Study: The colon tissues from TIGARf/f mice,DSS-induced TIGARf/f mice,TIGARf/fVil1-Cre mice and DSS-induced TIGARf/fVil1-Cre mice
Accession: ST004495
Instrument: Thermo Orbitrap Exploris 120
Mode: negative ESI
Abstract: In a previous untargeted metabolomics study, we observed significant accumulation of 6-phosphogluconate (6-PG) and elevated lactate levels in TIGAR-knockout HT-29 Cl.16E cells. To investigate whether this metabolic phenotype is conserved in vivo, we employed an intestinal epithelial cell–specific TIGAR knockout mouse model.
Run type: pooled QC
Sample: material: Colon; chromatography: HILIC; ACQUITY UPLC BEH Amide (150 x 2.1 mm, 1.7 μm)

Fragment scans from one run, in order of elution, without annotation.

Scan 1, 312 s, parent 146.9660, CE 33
dominant (25-100%): 61.9883 | intermediate (5-25%): 146.9660

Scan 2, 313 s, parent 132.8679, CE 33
dominant (25-100%): 132.8679 | minor (0-5%): 59.0137 115.9205

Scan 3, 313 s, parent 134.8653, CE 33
dominant (25-100%): 134.8655 | intermediate (5-25%): 66.0098 | minor (0-5%): 92.0255 93.0208 108.0319

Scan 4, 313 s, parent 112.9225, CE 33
dominant (25-100%): 68.9958 | intermediate (5-25%): 112.9227

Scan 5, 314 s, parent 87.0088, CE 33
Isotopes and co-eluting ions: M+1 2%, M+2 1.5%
dominant (25-100%): 87.0087 | minor (0-5%): 59.0137 61.4679 63.5448 68.6280 74.8475 85.1847

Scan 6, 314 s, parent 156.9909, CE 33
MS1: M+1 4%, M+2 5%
dominant (25-100%): 59.0139 | intermediate (5-25%): 112.9226 | minor (0-5%): 156.9911

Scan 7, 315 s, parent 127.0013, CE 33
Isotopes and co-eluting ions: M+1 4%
dominant (25-100%): 59.0139 | intermediate (5-25%): 100.0041 127.0020

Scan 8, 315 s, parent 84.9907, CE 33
dominant (25-100%): 84.9908 | intermediate (5-25%): 57.9934

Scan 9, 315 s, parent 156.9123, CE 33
dominant (25-100%): 59.0138 | intermediate (5-25%): 112.9224 | minor (0-5%): 156.9122

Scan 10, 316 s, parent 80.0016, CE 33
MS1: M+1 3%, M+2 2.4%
dominant (25-100%): 80.0016 | minor (0-5%): 74.2673

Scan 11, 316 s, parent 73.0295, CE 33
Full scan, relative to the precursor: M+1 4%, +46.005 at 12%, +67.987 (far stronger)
dominant (25-100%): 73.0295 | minor (0-5%): 65.9807

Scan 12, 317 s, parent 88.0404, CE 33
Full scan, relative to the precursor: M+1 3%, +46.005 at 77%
dominant (25-100%): 88.0403 | intermediate (5-25%): 77.0306
